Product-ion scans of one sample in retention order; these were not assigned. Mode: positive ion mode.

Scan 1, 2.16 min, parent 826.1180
146.0608:3 188.0719:46 189.0755:7 205.0986:28 622.0270:100 623.0329:19

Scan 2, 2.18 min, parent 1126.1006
146.0634:4 188.0716:84 189.0745:14 205.0982:100 206.1021:15 922.0127:11

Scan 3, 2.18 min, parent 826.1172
188.0720:54 189.0747:6 205.0977:30 622.0266:100 623.0294:10

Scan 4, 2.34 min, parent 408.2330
84.0870:7 110.0734:5 116.0731:10 120.0840:7 126.0954:9 129.1055:9 144.0803:6 146.0629:15 147.1173:5 159.0948:4 173.0911:4 185.1299:4 187.1076:4 188.0718:100 189.0782:11 205.0961:13 226.1150:3 244.0950:3 285.1542:3

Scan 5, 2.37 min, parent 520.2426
86.1026:12 102.0585:13 129.1058:20 132.1034:25 147.1129:27 173.0911:10 185.0891:10 187.0758:14 189.0861:10 198.0837:12 201.0908:10 201.1198:16 203.0661:12 203.0972:12 215.1370:10 218.1508:9 228.0971:9 229.1208:19 230.1095:9 231.0965:10 243.1331:27 244.1314:9 244.1665:14 245.0764:10 245.1126:10 247.1256:13 259.0950:15 261.1430:100 270.0982:9 288.1172:15 301.1445:10 303.1004:17 371.1845:9 383.1849:10 518.2805:13 520.2396:56

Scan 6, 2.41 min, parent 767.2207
252.0717:37 253.0742:5 384.1138:100 385.1167:18 386.1201:3

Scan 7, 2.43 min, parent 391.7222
84.0503:24 84.0855:40 101.0746:19 102.0616:23 110.0753:24 115.0912:80 120.0827:36 129.0690:22 129.1046:98 130.0891:40 136.0802:24 141.1048:94 143.0835:33 143.1200:25 147.1149:61 156.0811:20 169.0987:100 169.1369:86 187.0711:27 187.1087:25 195.0805:27 197.1296:63 198.1330:23 201.1231:36 212.1032:48 213.0896:29 226.1179:22 240.0985:28 240.1357:35 241.0839:23 243.1346:25 258.1433:77 266.1504:26 276.1550:67 326.1713:47 375.2231:25

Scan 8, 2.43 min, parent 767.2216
252.0715:57 384.1146:100 385.1171:17 386.1159:5

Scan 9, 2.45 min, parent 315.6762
84.0885:35 86.1027:41 110.0766:47 112.0901:18 116.0742:51 126.0568:23 127.0934:64 129.1048:75 130.0879:48 136.0787:19 139.0910:15 143.1185:63 147.1148:69 152.0608:14 154.0525:14 155.0839:53 156.0791:20 157.1049:21 158.0951:29 171.0799:18 171.1145:38 173.1342:16 175.1211:100 183.1123:14 183.1493:32 186.1242:20 189.0873:50 189.1267:21 199.1132:22 209.0946:14 215.1387:27 229.1532:60 230.1580:15 244.1666:22 260.1970:14 273.1212:16

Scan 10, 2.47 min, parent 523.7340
102.0575:12 110.0742:12 120.0825:12 129.1054:18 136.0764:10 147.0756:12 147.1190:10 166.0523:11 171.1165:10 181.0613:16 183.0782:13 185.0612:10 187.1077:19 199.0701:35 200.0568:12 201.0900:14 215.1410:14 217.0803:100 218.0839:14 230.1156:13 231.1023:13 245.0752:68 246.0828:13 256.1231:12 270.1133:12 284.1579:11 287.1706:11 288.1194:9 298.1760:11 338.0871:18 342.1319:13 374.1106:19 402.2354:66 406.1558:13 473.2726:24 521.2825:19

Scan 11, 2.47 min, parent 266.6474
84.0510:7 84.0868:35 99.0592:10 103.0592:7 110.0755:28 116.0769:8 120.0849:23 129.1048:52 130.0673:57 130.0880:32 132.0837:48 133.0880:15 136.0807:6 139.0883:6 141.1080:15 142.0675:7 144.0836:15 147.1151:30 156.0801:7 158.0624:7 158.0882:16 159.0946:100 160.0983:8 169.0745:12 170.0624:51 175.1196:11 180.0986:6 183.1204:7 185.1065:7 187.0846:21 195.1172:8 196.0720:8 197.1307:8 204.1360:36 216.1351:7 230.1297:11

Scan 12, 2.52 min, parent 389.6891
84.0870:22 86.1012:27 102.0575:21 110.0758:100 116.0741:19 129.1049:96 130.0892:26 132.1033:22 136.0766:16 141.0677:20 141.1058:31 143.1209:37 147.1148:22 156.0786:19 169.0987:43 169.1348:20 175.1081:36 185.0930:17 187.0750:18 187.1095:22 189.1268:27 197.1281:29 199.1076:27 203.1028:33 213.0884:23 215.1081:17 215.1399:91 221.1030:24 227.1015:24 231.0985:24 239.1118:17 240.1385:18 243.1326:17 267.1065:30 352.1945:17 378.1378:23

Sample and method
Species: Mus musculus
Mass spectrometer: maXis 4G
Treatment: glycocholic acid gavage
Extract: methanol-water (7:3)
Material: duodenum
Dataset: Bile acids gavage experiment
